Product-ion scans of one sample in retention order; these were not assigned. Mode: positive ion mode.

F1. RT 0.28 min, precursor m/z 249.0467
174.987  27
161.031  70
156.977  27
147.015  100
143.020  54
137.030  23
131.020  24
129.004  69
119.019  59
101.009  48

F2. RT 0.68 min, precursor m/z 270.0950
153.041  5
152.058  17
138.049  7
137.046  100
136.063  15
135.030  2
121.066  2
119.035  2
110.036  4
94.039  2

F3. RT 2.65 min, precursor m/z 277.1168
252.963  25
236.948  10
235.953  14
234.951  100
216.942  15
213.925  6
198.930  10
186.092  7
146.059  6
84.961  6

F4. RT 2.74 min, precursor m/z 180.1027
176.984  11
174.984  18
158.972  8
156.976  6
121.065  10
120.081  100
104.057  5
103.054  58
93.069  11
91.054  18

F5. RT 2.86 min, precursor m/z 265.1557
254.038  6
238.041  10
221.129  7
162.054  5
147.058  5
121.085  18
120.081  100
103.054  18
96.045  5
86.095  5

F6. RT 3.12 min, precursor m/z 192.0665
168.926  2
147.065  10
146.060  100
135.044  7
132.045  12
129.051  3
128.050  56
118.064  6
107.050  6
104.051  2

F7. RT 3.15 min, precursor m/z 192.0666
147.064  10
146.060  100
135.045  4
134.057  2
132.044  11
129.053  3
128.050  52
118.065  6
108.081  1
107.049  2

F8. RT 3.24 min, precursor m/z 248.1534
226.095  14
225.092  100
210.068  15
155.118  56
131.050  12
113.071  11
112.112  16
107.048  9
91.055  9
84.081  12

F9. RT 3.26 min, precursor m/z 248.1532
226.095  12
225.092  100
210.068  14
155.118  48
131.049  10
120.057  11
113.071  10
112.112  22
91.054  12
84.081  16

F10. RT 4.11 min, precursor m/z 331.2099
331.210  100
329.196  13
225.090  2
130.064  2

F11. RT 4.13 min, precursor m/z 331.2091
331.210  100
329.192  21
312.253  5

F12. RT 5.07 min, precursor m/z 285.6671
271.123  14
269.106  18
233.131  35
224.126  100
215.120  64
206.115  45
200.116  18
197.109  14
159.118  18
105.070  14

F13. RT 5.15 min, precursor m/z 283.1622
269.107  14
233.131  30
224.125  100
215.120  62
206.114  37
200.115  20
197.109  19
187.109  14
159.117  19
105.069  14

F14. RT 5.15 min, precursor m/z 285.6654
271.122  10
269.107  11
233.130  31
224.125  100
215.120  68
206.115  35
200.114  12
197.108  11
187.106  17
159.118  13

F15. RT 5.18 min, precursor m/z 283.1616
233.130  20
224.126  100
215.120  55
206.115  28
200.113  15
196.111  13
187.106  12
159.117  16
145.103  11
133.100  11

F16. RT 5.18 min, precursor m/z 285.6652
233.131  34
224.125  100
215.119  61
206.114  37
200.114  13
197.109  11
196.112  14
187.106  20
161.132  12
159.117  13

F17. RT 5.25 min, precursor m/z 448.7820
447.241  100
446.276  8
445.226  14
430.233  8
429.231  36
411.218  8
355.263  25
161.134  11
159.118  15
147.117  9

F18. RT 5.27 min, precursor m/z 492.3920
465.382  55
465.253  42
447.366  43
447.242  30
439.365  26
438.864  95
438.361  100
411.338  24
394.309  73
233.197  58

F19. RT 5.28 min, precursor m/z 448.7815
447.241  100
446.279  10
445.220  8
430.231  9
429.229  24
356.267  7
355.264  26
195.139  8
159.117  12
133.103  8

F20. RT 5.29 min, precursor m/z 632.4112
632.412  100
483.268  11
465.254  24
448.240  15
447.241  50
429.231  12
373.273  19
356.273  11
355.263  50
159.115  12

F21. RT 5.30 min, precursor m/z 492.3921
465.384  38
465.250  39
447.868  30
447.365  33
447.241  35
439.364  26
438.861  58
438.361  100
394.311  47
233.197  48

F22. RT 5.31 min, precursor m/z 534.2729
512.257  6
511.258  16
484.263  12
483.262  34
466.256  29
465.252  100
448.244  12
447.240  45
429.230  10
411.219  6

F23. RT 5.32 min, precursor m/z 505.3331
505.332  100
503.419  7
503.342  40
486.334  15
485.337  44
467.327  7
465.254  6
445.203  5
355.262  5
109.103  5

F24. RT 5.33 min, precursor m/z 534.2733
511.259  21
484.264  13
483.263  40
481.250  9
466.256  30
465.253  100
448.246  18
447.241  57
429.228  15
411.217  8

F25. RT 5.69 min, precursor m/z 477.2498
467.270  6
465.250  11
450.260  32
449.256  100
447.242  5
432.249  11
431.246  40
413.234  10
395.221  4
119.089  5

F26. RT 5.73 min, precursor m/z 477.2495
467.262  9
466.251  6
465.253  14
450.260  34
449.255  100
432.245  9
431.247  36
413.232  18
245.156  6
187.148  7

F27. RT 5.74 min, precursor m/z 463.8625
427.841  11
425.351  10
419.336  20
418.834  30
410.833  23
410.332  79
409.831  100
395.313  13
394.309  30
233.197  9

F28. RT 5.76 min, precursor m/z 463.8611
427.841  10
425.350  10
419.337  18
418.835  24
410.834  21
410.332  75
409.830  100
395.311  13
394.309  33
199.148  9

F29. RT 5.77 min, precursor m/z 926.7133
926.714  100
924.699  1
923.005  1
908.699  1

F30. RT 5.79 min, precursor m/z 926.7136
926.714  100
924.702  2
924.006  1
923.006  3
908.705  1

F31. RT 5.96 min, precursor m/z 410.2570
392.244  27
373.274  24
356.266  39
355.261  75
337.249  28
310.258  27
309.256  100
215.179  22
199.149  25
145.100  38

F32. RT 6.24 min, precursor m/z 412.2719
358.282  27
357.278  100
247.168  17
215.180  12
161.132  17
149.134  14
147.115  16
135.117  13
133.100  12
119.086  12

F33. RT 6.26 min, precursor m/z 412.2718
358.280  21
357.277  100
247.171  11
175.147  14
163.149  10
161.133  14
149.131  14
147.116  16
135.117  17
107.085  12

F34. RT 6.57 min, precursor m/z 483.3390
483.342  100
481.330  13
480.326  4

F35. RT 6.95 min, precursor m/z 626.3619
624.030  30
623.029  100
622.028  4
542.012  4
541.004  12
478.987  5
456.987  4
393.974  3
292.301  9
286.069  4

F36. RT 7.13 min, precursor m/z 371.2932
371.290  100
215.180  52
149.133  47
147.118  68
135.117  51
133.101  46
121.100  56
119.086  50
107.086  57
95.086  43

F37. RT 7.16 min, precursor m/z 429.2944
429.295  100
427.283  10
273.221  6
255.215  4

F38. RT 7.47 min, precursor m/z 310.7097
249.169  25
240.164  100
231.159  48
175.150  15
161.135  12
135.116  17
121.100  13
119.086  12
107.085  16
97.992  13

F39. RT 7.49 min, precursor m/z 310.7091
249.170  28
240.164  100
231.160  40
189.163  12
175.148  14
135.119  18
121.103  11
119.087  11
107.084  20
81.070  12

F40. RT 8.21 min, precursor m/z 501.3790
501.377  100
499.347  10
158.968  4

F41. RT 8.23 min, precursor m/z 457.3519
457.351  100
411.282  4

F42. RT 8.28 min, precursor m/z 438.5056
438.505  100
214.252  3
169.028  11
113.002  5

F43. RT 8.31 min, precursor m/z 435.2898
300.886  19
184.891  13
169.028  100
113.000  55
95.085  14

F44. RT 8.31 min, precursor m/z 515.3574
515.357  100
514.303  7

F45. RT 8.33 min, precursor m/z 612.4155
612.419  100
539.243  5
479.256  4
117.092  3
87.047  3

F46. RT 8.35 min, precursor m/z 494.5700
494.569  100
360.858  4
270.313  3
158.967  3
85.104  2

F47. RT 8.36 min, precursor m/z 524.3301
524.331  100
522.596  17
501.832  6
87.044  6

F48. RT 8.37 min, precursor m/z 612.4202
612.415  100
479.258  9
283.272  5
175.136  4
117.094  4

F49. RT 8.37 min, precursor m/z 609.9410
309.280  82
117.092  100

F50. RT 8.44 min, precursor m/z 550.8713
530.341  73
355.071  49
341.192  20
300.065  31
299.068  59
285.016  17
225.048  46
223.064  27
87.044  100

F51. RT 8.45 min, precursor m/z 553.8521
553.850  100
551.633  10
550.628  16
530.349  12
355.069  19
299.064  19
285.010  11
225.044  10
223.069  17
87.044  20

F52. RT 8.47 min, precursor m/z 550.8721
530.349  27
355.069  38
322.874  32
223.062  26
203.131  22
87.045  100

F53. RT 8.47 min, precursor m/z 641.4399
641.438  100
389.250  3
133.085  3
117.092  5

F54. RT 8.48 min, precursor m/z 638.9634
313.205  43
309.280  63
233.178  75
226.954  46
175.134  54
117.092  100

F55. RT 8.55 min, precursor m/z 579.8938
559.877  28
559.359  18
233.174  14
203.129  25
158.965  13
87.046  100

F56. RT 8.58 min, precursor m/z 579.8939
577.400  10
577.356  20
559.876  28
559.369  28
417.242  13
203.133  15
145.085  11
117.092  24
87.045  100

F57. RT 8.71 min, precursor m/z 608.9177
588.888  16
588.390  33
233.182  16
203.131  22
175.135  22
87.045  100

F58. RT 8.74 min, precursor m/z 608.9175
605.392  7
588.888  12
588.387  11
233.170  7
203.133  8
200.121  8
87.045  100

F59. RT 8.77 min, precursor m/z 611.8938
611.897  100
588.891  7
588.398  11
359.210  6
341.192  6
203.129  6
87.045  45

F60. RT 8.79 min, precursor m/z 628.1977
371.106  25
359.030  27
356.075  32
355.073  100
301.062  13
299.066  39
297.082  13
285.014  39
225.047  30
223.066  46

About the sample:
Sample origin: Mus musculus
MS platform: maXis
Preparation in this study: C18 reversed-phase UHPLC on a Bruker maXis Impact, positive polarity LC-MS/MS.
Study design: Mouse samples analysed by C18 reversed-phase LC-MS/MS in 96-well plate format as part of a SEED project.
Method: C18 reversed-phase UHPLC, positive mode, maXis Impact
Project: SEED - select analysis files
Tags: SEED
Repository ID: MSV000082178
